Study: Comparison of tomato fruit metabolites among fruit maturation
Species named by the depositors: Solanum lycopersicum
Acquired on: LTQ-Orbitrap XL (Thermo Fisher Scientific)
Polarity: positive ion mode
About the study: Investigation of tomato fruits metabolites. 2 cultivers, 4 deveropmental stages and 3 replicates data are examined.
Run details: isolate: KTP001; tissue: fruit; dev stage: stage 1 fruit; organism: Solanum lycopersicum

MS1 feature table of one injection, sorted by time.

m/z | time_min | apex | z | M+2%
102.091 | 73.92 | 9.5e5 | - | -
338.342 | 74.07 | 3.6e6 | 1 | -
102.091 | 74.54 | 8.5e5 | - | -
102.091 | 74.67 | 7.0e5 | - | -
102.091 | 74.77 | 6.3e5 | - | -
102.091 | 74.84 | 7.6e5 | - | -
102.091 | 75.00 | 8.2e5 | - | -
102.091 | 75.33 | 8.0e5 | - | -
102.091 | 75.52 | 7.7e5 | - | -
102.091 | 75.65 | 7.5e5 | - | -
102.091 | 75.77 | 6.8e5 | - | -
782.569 | 75.99 | 8.5e5 | 1 | -
102.091 | 76.09 | 8.6e5 | - | -
102.091 | 76.16 | 6.7e5 | - | -
102.091 | 76.54 | 5.5e5 | - | -
102.091 | 76.71 | 6.6e5 | - | -
102.091 | 76.78 | 6.0e5 | - | -
102.091 | 76.84 | 7.3e5 | - | -
102.091 | 76.94 | 6.0e5 | - | -
760.585 | 76.97 | 3.3e5 | - | -
756.554 | 76.97 | 3.0e5 | - | -
102.091 | 77.43 | 4.7e5 | - | -
236.184 | 78.05 | 8.9e5 | - | -
102.091 | 78.05 | 6.1e5 | - | -
102.091 | 78.34 | 6.0e5 | - | -
102.091 | 79.62 | 5.8e5 | - | -
102.091 | 79.75 | 5.0e5 | - | -
102.091 | 80.01 | 6.2e5 | - | -
102.091 | 80.73 | 4.6e5 | - | -
102.091 | 81.05 | 4.5e5 | - | -
427.378 | 81.34 | 4.4e5 | 1 | 4
102.091 | 81.41 | 4.5e5 | - | -
102.091 | 82.36 | 4.7e5 | - | -
102.091 | 82.81 | 3.7e5 | - | -
102.091 | 83.20 | 3.9e5 | - | -
102.091 | 83.66 | 4.0e5 | - | -
102.091 | 85.30 | 2.5e5 | - | -
610.184 | 87.92 | 3.3e5 | 1 | 28
680.480 | 88.45 | 7.3e5 | 1 | 10
663.453 | 88.45 | 6.5e5 | 1 | 10
236.184 | 90.48 | 1.1e6 | - | -
570.457 | 93.52 | 2.5e5 | - | -
614.484 | 94.47 | 2.5e5 | - | -
526.431 | 94.51 | 2.5e5 | - | -
311.995 | 95.36 | 2.5e5 | - | -
235.180 | 95.49 | 7.1e6 | - | -
810.415 | 95.55 | 2.7e5 | - | -
377.041 | 96.80 | 3.5e5 | 1 | 95
102.091 | 97.85 | 2.7e5 | - | -
125.986 | 97.95 | 5.6e5 | - | -
167.013 | 97.95 | 3.5e5 | 1 | -
184.986 | 97.97 | 2.1e6 | 1 | -
100.510 | 97.97 | 3.7e5 | - | -
139.988 | 97.97 | 3.5e5 | - | -
140.996 | 97.97 | 3.4e5 | - | -
271.916 | 97.97 | 3.0e5 | - | -
141.959 | 98.02 | 1.8e6 | 1 | 32
182.985 | 98.02 | 1.5e6 | 1 | -
113.964 | 98.02 | 4.5e5 | - | -
287.889 | 98.02 | 3.0e5 | 1 | 71
158.003 | 98.07 | 8.2e5 | - | -
141.959 | 98.10 | 1.8e6 | 1 | -
110.020 | 98.10 | 5.1e5 | - | -
113.964 | 98.15 | 7.0e5 | 1 | -
122.964 | 98.15 | 5.8e5 | 1 | -
132.004 | 98.15 | 4.6e5 | - | -
158.003 | 98.18 | 1.2e6 | - | -
102.091 | 98.18 | 8.5e5 | - | -
102.091 | 98.29 | 1.1e6 | - | -
132.004 | 98.38 | 4.8e5 | - | -
141.959 | 98.43 | 1.2e6 | - | -
158.003 | 98.49 | 1.7e6 | - | -
141.959 | 98.64 | 1.0e6 | - | -
158.003 | 98.70 | 1.7e6 | - | -
113.964 | 98.70 | 3.7e5 | - | -
171.149 | 98.70 | 3.5e5 | - | -
102.091 | 98.76 | 1.3e6 | - | -
141.959 | 99.01 | 7.7e5 | - | -
158.003 | 99.04 | 1.4e6 | - | -
102.091 | 99.13 | 1.2e6 | - | -
141.959 | 99.43 | 5.3e5 | - | -
102.091 | 99.49 | 1.4e6 | - | -
